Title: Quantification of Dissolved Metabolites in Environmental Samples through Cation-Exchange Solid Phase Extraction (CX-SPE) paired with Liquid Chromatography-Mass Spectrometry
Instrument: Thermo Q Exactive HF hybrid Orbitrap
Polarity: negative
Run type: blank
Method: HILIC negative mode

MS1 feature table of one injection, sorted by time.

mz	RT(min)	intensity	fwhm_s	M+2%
184.002	5.99	5.7e4	25	-
233.155	5.99	5.7e4	45	-
184.991	5.99	4.7e4	72	-
134.020	6.01	1.2e5	12	-
168.992	6.01	7.9e4	22	-
133.065	6.01	6.3e4	40	-
61.027	6.01	5.7e4	29	-
61.003	6.01	5.7e4	16	-
312.173	6.01	5.1e4	37	-
66.009	6.02	2.1e5	16	-
61.017	6.02	1.4e5	15	-
108.019	6.02	1.1e5	10	-
135.031	6.02	8.4e4	11	-
161.035	6.02	6.8e4	18	-
110.939	6.02	6.2e4	77	-
76.987	6.02	5.5e4	13	-
84.044	6.02	4.8e4	22	-
148.051	6.04	3.9e5	8	-
173.083	6.04	2.3e5	6	-
111.055	6.04	2.2e5	10	-
144.056	6.04	2.1e5	8	-
162.078	6.04	1.8e5	6	-
225.089	6.04	1.6e5	6	-
149.046	6.04	1.6e5	6	-
115.076	6.04	1.5e5	359	-
190.073	6.04	1.3e5	8	-
174.078	6.04	1.3e5	6	-
216.089	6.04	1.2e5	9	-
239.141	6.04	1.1e5	143	-
119.061	6.04	1.1e5	8	-
110.024	6.04	9.6e4	63	-
191.094	6.04	9.2e4	15	-
160.062	6.04	9.0e4	8	-
224.094	6.04	8.7e4	15	-
119.024	6.04	8.4e4	14	-
158.072	6.04	8.2e4	17	-
204.089	6.04	8.2e4	17	-
248.055	6.04	8.1e4	74	-
164.082	6.04	7.7e4	11	-
473.284	6.04	7.1e4	42	-
109.051	6.04	7.1e4	21	-
142.040	6.04	7.1e4	18	-
229.063	6.04	6.9e4	75	-
176.083	6.04	6.9e4	24	-
149.083	6.04	6.7e4	25	-
147.031	6.04	6.4e4	12	-
98.035	6.04	6.4e4	14	-
79.029	6.04	5.6e4	18	-
94.040	6.04	5.5e4	13	-
201.089	6.04	5.2e4	20	-
212.131	6.04	4.8e4	30	-
260.130	6.05	5.4e4	61	-
116.928	6.07	3.8e5	30	-
158.047	6.07	9.9e4	16	-
227.105	6.07	7.1e4	13	-
199.074	6.07	4.7e4	7	-
223.074	6.07	4.6e4	23	-
79.956	6.09	2.4e5	13	-
132.867	6.09	8.5e4	70	-
108.039	6.09	6.6e4	23	-
166.957	6.09	6.5e4	26	-
239.113	6.09	4.8e4	73	-
221.984	6.10	1.5e5	13	-
134.864	6.10	7.6e4	21	-
241.218	6.10	4.7e4	69	-
411.091	6.12	7.0e4	12	-
203.989	6.12	5.9e4	18	-
61.027	6.13	5.6e4	9	-
240.993	6.13	5.1e4	17	-
167.836	6.13	4.8e4	29	-
337.332	6.15	6.7e4	52	-
109.941	6.15	5.6e4	77	-
169.834	6.15	5.5e4	13	-
101.023	6.16	9.7e4	65	-
214.082	6.18	1.4e5	5	-
235.122	6.18	1.0e5	80	-
188.986	6.18	5.1e4	11	-
167.053	6.20	1.2e5	17	-
242.177	6.20	1.2e5	116	-
196.065	6.20	9.2e4	76	-
328.156	6.20	5.0e4	72	-
146.500	6.21	7.8e4	14	-
79.956	6.23	2.9e5	8	-
203.493	6.23	1.3e5	28	-
153.981	6.23	1.1e5	26	-
171.004	6.23	4.9e4	12	-
152.035	6.23	4.7e4	30	-
94.962	6.23	4.6e4	63	-
168.495	6.24	1.2e5	23	-
206.005	6.26	1.2e5	28	-
61.036	6.28	5.7e4	40	-
182.013	6.28	4.6e4	14	-
79.956	6.29	3.1e5	21	-
224.013	6.32	9.6e4	76	-
306.069	6.32	4.7e4	7	-
226.109	6.34	1.3e5	64	-
167.053	6.34	1.2e5	13	-
165.019	6.34	6.5e4	11	-
146.045	6.34	5.1e4	22	-
166.018	6.34	4.9e4	31	-
